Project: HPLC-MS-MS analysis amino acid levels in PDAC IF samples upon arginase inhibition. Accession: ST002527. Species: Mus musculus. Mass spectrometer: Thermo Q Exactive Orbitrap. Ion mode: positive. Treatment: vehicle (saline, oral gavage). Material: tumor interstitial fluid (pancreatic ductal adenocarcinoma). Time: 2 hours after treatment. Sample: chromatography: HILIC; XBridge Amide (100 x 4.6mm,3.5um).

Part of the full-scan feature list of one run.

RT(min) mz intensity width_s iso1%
8.26 151.0862 3.0e4 13 -
8.28 257.2330 7.9e5 38 12
8.28 164.1278 7.3e5 14 7
8.28 346.3306 1.3e5 19 22
8.28 89.1072 8.6e4 16 -
8.28 190.9712 5.7e4 7 -
8.28 174.0330 5.3e4 9 -
8.28 286.2483 5.1e4 10 -
8.28 212.1225 4.1e4 9 -
8.28 125.1071 4.1e4 13 -
8.28 142.1224 3.2e4 9 -
8.30 112.8955 4.4e5 17 -
8.30 161.0917 2.4e5 12 -
8.30 227.2225 2.3e5 25 -
8.30 237.9784 1.8e5 12 -
8.30 134.1173 1.6e5 20 -
8.30 278.9548 1.1e5 9 -
8.30 114.8925 1.1e5 17 -
8.30 180.0896 1.1e5 7 -
8.30 225.1887 3.9e4 12 -
8.30 147.0780 3.7e4 6 -
8.30 189.0865 3.3e4 6 -
8.30 88.1120 3.0e4 12 -
8.30 300.2011 3.0e4 10 -
8.33 222.0045 3.9e5 13 -
8.33 96.9217 3.7e5 26 -
8.33 191.1387 3.1e5 10 -
8.33 202.9689 3.0e5 10 -
8.33 218.9427 2.8e5 10 -
8.33 186.9949 2.3e5 10 -
8.33 138.9380 2.0e5 15 -
8.33 94.9295 1.8e5 12 -
8.33 160.9012 1.5e5 9 -
8.33 144.9272 1.4e5 9 -
8.33 98.9186 1.4e5 22 -
8.33 102.0913 1.3e5 39 -
8.33 135.0026 1.0e5 12 -
8.33 262.9813 9.8e4 7 -
8.33 217.1179 9.7e4 9 -
8.33 122.9641 8.8e4 13 -
8.33 252.9715 7.8e4 9 -
8.33 270.9820 7.6e4 10 -
8.33 148.0425 7.2e4 9 -
8.33 166.9500 7.0e4 12 -
8.33 122.9452 6.8e4 7 -
8.33 128.9532 6.0e4 6 -
8.33 217.1041 5.8e4 16 -
8.33 234.9166 5.3e4 6 -
8.33 284.9717 5.2e4 6 -
8.33 121.9742 4.9e4 20 -
8.33 184.1803 4.4e4 19 -
8.35 134.0809 4.7e5 19 -
8.35 146.0186 2.7e5 13 -
8.35 247.1283 2.3e5 9 -
8.35 150.9765 1.1e5 13 -
8.35 311.1234 9.0e4 10 -
8.35 180.9781 8.8e4 12 -
8.35 256.1750 6.1e4 52 -
8.35 208.1328 5.8e4 17 -
8.35 304.1745 5.8e4 7 -
8.35 172.1522 5.2e4 20 -
8.35 220.9407 4.7e4 6 -
8.35 255.0083 4.3e4 9 -
8.35 62.9818 3.7e4 7 -
8.38 310.1125 6.0e5 9 -
8.38 162.0766 5.7e5 19 20
8.38 257.0028 3.2e5 7 -
8.38 213.0630 2.1e5 10 -
8.38 241.0291 1.8e5 7 -
8.38 332.0942 1.6e5 9 -
8.38 245.1856 1.4e5 12 -
8.38 153.9908 1.4e5 6 -
8.38 235.2377 1.3e5 9 -
8.38 348.0682 1.2e5 10 -
8.38 92.0163 1.2e5 12 -
8.38 169.9646 1.1e5 6 -
8.38 244.0939 1.1e5 10 -
8.38 292.1020 9.5e4 7 -
8.38 259.0577 8.9e4 19 -
8.38 272.9767 8.9e4 6 -
8.38 158.0121 6.2e4 28 -
8.40 178.9711 3.0e5 9 -
8.40 162.1321 2.7e5 11 -
8.40 197.0892 2.1e5 10 -
8.40 162.0965 2.0e5 13 -
8.40 162.1674 2.0e5 13 -
8.40 78.9555 1.8e5 16 -
8.40 194.9450 1.6e5 9 -
8.40 267.1334 1.2e5 11 -
8.40 153.9998 1.2e5 13 -
8.40 138.0257 1.1e5 13 -
8.40 213.0153 7.7e4 6 -
8.40 200.9961 7.4e4 25 -
8.40 219.1333 6.2e4 7 -
8.42 162.1009 5.3e5 14 -
8.42 149.9925 5.1e5 11 -
8.42 162.1867 4.8e5 6 -
8.42 134.0184 4.7e5 11 -
8.42 162.1252 3.4e5 13 -
8.42 220.1649 2.8e5 7 -
